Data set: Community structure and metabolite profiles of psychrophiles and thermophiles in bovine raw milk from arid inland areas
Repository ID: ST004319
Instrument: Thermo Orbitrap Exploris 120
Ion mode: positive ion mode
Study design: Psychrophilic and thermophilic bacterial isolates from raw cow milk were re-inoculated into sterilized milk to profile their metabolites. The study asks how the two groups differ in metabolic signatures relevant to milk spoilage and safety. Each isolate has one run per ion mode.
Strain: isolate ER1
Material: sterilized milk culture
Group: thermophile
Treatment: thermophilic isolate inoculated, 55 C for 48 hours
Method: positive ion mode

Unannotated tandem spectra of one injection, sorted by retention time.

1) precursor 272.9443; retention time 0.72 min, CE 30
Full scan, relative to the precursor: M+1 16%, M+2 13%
90.9767 100

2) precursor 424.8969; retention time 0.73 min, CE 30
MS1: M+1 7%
90.9767 100
220.9346 90
288.9216 10

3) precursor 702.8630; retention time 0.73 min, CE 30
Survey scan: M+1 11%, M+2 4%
226.9516 100
158.9641 28
90.9766 14

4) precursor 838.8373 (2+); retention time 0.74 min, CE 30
226.9516 100
362.9265 26
158.9641 8
430.9141 8
294.9389 7

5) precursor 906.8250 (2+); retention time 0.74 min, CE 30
226.9517 100
362.9266 33
430.9135 14
158.9642 8
294.9395 8

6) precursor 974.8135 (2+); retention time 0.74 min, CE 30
226.9517 100
362.9265 47
430.9145 26
294.9385 9
158.9637 7

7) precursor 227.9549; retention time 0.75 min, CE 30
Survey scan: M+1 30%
90.9766 100

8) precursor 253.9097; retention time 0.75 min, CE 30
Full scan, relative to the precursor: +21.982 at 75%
90.9766 100
184.8892 11
73.6428 5
78.5312 5
176.4927 5
63.4342 4

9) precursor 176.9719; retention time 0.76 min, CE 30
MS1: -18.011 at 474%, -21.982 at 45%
114.9715 100
176.9722 29
88.0397 26
118.1196 24
157.0300 22
149.1746 22

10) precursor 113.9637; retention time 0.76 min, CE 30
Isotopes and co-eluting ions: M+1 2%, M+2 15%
72.9372 100
113.9637 37
90.9477 34
90.0009 11
91.0004 5

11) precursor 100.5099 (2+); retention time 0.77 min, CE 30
79.0179 100
70.0125 30
88.0230 29
88.0043 26
59.0605 22
67.5101 21
56.9650 14
58.5048 13
90.5261 9
61.5103 7

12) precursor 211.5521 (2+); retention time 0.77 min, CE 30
158.9967 100
73.0284 81
85.0284 63
98.9756 48
161.0283 39
152.0232 31
170.9966 31
146.0229 29
219.0179 25
140.0229 25

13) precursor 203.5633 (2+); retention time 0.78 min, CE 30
73.0284 100
143.0188 89
85.0285 62
192.0557 46
123.0286 34
185.0297 30
153.0395 30
161.0292 29
173.0295 25
155.0195 24

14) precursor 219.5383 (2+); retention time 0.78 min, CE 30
174.9688 100
85.0284 63
176.9691 36
73.0284 29
97.0284 23
61.0284 17
69.0335 17
127.0390 17
234.9900 17
186.9686 14

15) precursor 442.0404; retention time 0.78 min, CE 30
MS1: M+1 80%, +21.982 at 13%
277.0006 100
233.9826 31
275.9930 31
198.9689 30
174.9688 23
216.9787 22
215.9709 21
186.9681 19
257.9827 16
289.0011 16

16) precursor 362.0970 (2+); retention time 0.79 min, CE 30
191.0388 100
182.0336 79
85.0284 78
200.0441 46
219.0178 35
261.0280 33
272.0658 33
399.0811 30
381.0708 26
127.0389 25

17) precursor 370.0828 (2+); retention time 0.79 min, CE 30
277.0006 100
85.0283 74
397.0431 36
97.0282 22
127.0390 20
145.0499 18
174.9684 18
234.9900 16
279.0003 15
399.0416 15

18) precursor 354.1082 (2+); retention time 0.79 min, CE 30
245.0502 100
85.0285 100
383.1037 72
203.0402 38
97.0283 29
127.0391 29
305.0720 22
145.0494 22
143.0194 20
365.0934 20

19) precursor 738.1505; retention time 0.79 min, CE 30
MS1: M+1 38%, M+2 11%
275.9927 100
294.0034 59
277.0002 50
233.9822 30
456.0554 24
397.0429 15
257.9827 13
337.0223 12
215.9715 11
203.9716 9

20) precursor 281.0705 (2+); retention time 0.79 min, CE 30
191.0390 100
219.0174 83
85.0285 78
158.9967 66
182.0340 43
73.0284 43
161.0281 37
174.9687 30
152.0234 26
200.0443 26

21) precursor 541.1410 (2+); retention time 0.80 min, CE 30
397.0429 100
277.0007 79
145.0496 38
127.0390 31
399.0434 27
295.0105 19
337.0219 18
398.0456 15
234.9895 10
278.0028 8

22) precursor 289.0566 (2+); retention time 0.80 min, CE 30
85.0284 100
174.9687 57
234.9908 52
97.0285 42
277.0001 34
295.0118 24
236.9906 24
69.0336 22
127.0391 22
145.0500 19

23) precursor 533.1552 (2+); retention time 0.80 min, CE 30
281.0709 100
272.0659 74
191.0390 48
200.0443 42
362.0958 26
182.0334 25
281.5743 15
272.5674 14
399.0806 13
263.0605 13

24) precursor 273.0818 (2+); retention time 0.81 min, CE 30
203.0402 100
85.0284 82
143.0190 38
245.0506 34
73.0284 30
97.0284 30
161.0296 26
127.0389 25
69.0335 17
204.0413 16

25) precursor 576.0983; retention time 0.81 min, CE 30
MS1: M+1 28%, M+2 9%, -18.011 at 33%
277.0002 100
294.0039 94
275.9928 91
233.9839 26
197.9601 26
337.0208 24
173.9602 20
215.9729 20
203.9716 15
564.8403 14

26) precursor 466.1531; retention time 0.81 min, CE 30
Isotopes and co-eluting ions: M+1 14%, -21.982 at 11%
466.1534 100
303.1545 33
290.0851 23
98.0598 10
304.1568 9
235.1073 7
64.9686 6
179.0673 6
395.4159 5

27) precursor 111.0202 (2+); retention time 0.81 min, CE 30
87.0040 100
88.0042 79
77.9987 30
99.5122 27
97.0095 24
113.9637 21
89.0018 17
88.5028 11
87.5054 11
98.5119 11

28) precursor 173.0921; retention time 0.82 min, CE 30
149.9404 100
131.9298 100
173.0921 51
90.9032 31

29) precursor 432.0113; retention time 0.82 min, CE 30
277.0006 100
252.9555 61
186.9694 33
180.9355 31
174.9692 29
198.9694 24
210.9453 23
234.9899 23
270.9683 21
216.9799 20

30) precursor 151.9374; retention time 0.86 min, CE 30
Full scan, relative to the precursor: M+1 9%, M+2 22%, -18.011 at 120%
128.0192 100
82.0135 34
100.0241 27
110.0092 25
133.9279 23
109.9031 22
113.9630 21
91.9482 19

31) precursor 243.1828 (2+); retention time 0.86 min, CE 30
102.0913 100
302.1961 49
123.1168 37
62.0600 21
193.1384 15
243.1829 11
202.1074 9
81.0699 8
424.3057 8
303.2001 7

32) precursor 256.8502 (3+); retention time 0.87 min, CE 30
102.0914 100
123.1169 69
202.1081 44
193.1385 42
302.1972 39
81.0700 31
345.2394 17
143.0942 17
145.0496 14
85.0648 12

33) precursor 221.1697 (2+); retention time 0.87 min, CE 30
102.0913 100
258.1703 79
58.0651 73
123.1169 70
62.0602 24
163.0387 22
302.1971 18
221.1698 16
81.0701 16
140.1438 14

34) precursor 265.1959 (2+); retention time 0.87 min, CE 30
102.0914 100
346.2227 44
123.1169 40
146.1178 25
62.0602 19
302.1970 17
81.0699 15
144.1017 15
164.6087 12
202.1074 11

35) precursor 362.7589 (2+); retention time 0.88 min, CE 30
102.0912 100
202.1080 70
123.1175 52
212.1653 45
637.6088 41
161.1460 34
126.1042 31

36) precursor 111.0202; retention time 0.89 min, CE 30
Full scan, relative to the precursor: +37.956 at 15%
87.0041 100
88.0042 78
77.9988 30
42.0339 26
97.0096 23
89.0020 17
98.0074 7
96.0092 6
78.9989 4

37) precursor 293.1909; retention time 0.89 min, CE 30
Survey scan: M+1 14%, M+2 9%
208.8829 100
226.8945 86
270.8389 80
202.1076 79
193.1395 69
102.0914 69
123.1170 46
114.0910 41
163.0298 39
91.9980 37

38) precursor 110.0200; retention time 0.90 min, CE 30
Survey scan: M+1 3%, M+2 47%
87.0041 100
77.9988 31
88.0042 26
42.0339 19
97.0096 7
96.0093 5

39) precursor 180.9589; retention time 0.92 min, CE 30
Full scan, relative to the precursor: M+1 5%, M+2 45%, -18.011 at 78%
159.0137 100
158.0179 31
157.0185 20
156.9968 19
144.9967 19
105.0342 17

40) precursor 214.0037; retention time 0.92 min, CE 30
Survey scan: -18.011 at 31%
51.9191 100
58.4950 92
97.9243 91
63.3875 89
72.1485 87
56.4189 78
103.3712 76

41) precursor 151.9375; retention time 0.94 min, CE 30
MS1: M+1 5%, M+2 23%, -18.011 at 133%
128.0195 100
111.9687 63
45.0335 51
110.0092 50
70.9414 27
123.0811 25
124.0872 25
72.8802 25

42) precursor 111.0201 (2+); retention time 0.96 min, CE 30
87.0040 100
88.0041 69
77.9987 38
99.5122 37
98.5120 23
113.9637 21
89.5067 19
97.0095 16
89.0018 15
131.9742 14

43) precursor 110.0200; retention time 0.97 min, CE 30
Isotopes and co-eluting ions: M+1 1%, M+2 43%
87.0040 100
77.9987 49
88.0042 27
42.0339 20
110.0200 7
97.0095 5
94.0118 4

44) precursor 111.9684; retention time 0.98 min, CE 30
88.0042 100
89.0018 44
97.0095 30
42.0339 19
98.0072 13
78.9989 7

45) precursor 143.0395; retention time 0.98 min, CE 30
120.0236 100
118.9674 50
113.9637 32
114.9719 21
119.9763 17
97.9690 10
120.9649 10
102.0132 10
97.0078 9
56.9422 8

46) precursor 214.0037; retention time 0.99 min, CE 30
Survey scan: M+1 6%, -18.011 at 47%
114.9717 100
155.9740 68
186.0239 53
88.0757 52
113.9638 51
95.0861 50
83.0858 46
142.9671 44
208.8850 43
191.8837 40

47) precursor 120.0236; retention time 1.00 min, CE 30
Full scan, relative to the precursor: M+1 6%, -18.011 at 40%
120.0236 100
73.0844 35
78.9305 29

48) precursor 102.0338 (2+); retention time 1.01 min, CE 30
79.0179 100
70.0126 34
56.9648 25
88.0231 24
67.5100 19
58.5046 10
90.5258 8
76.5152 5
79.5201 4

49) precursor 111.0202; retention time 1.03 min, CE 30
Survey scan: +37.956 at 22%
87.0040 100
88.0042 63
77.9988 40
42.0339 24
97.0095 16
89.0019 15

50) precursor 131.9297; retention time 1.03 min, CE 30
86.0964 100
113.9633 16
72.9373 12
89.9400 12
90.9033 10
88.0043 9
107.9503 6
125.9612 5
87.0995 5
131.9292 5

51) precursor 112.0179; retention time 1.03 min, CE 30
88.0042 100
89.0019 59
97.0095 28
42.0339 20
98.0071 15
78.9989 7
90.0006 4
79.9965 4

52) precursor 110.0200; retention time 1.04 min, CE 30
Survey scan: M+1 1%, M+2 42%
87.0039 100
77.9987 55
88.0041 26
42.0339 20
110.0200 7
98.0143 4
97.0094 4

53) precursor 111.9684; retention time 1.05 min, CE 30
88.0042 100
89.0019 51
97.0095 32
42.0339 19
98.0072 15
78.9989 8

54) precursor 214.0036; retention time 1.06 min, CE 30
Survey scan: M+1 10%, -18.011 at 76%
89.4135 100
160.7907 83

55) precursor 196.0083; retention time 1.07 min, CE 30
144.9971 100
172.9931 55
135.8692 25
89.0597 24
130.9817 23
126.9721 23
144.9852 20
131.9505 20
92.9664 19
149.9620 18

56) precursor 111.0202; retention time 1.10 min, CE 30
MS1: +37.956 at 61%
87.0040 100
88.0042 63
77.9987 39
42.0339 21
89.0018 16
97.0095 15

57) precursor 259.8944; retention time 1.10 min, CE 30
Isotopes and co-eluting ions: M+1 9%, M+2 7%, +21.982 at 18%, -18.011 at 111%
146.1997 100
173.8699 92
102.8506 86
160.4299 85
99.4773 83

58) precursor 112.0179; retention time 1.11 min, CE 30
88.0042 100
89.0019 57
97.0095 31
42.0339 20
98.0073 17
70.9418 7
78.9989 5
90.0006 5

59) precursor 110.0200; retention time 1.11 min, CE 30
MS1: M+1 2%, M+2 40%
87.0040 100
77.9987 47
88.0042 25
42.0339 18
97.0095 5

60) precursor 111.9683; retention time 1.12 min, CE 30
88.0042 100
89.0019 47
97.0094 30
42.0339 19
98.0072 16
78.9989 6
70.9418 5
79.9965 4
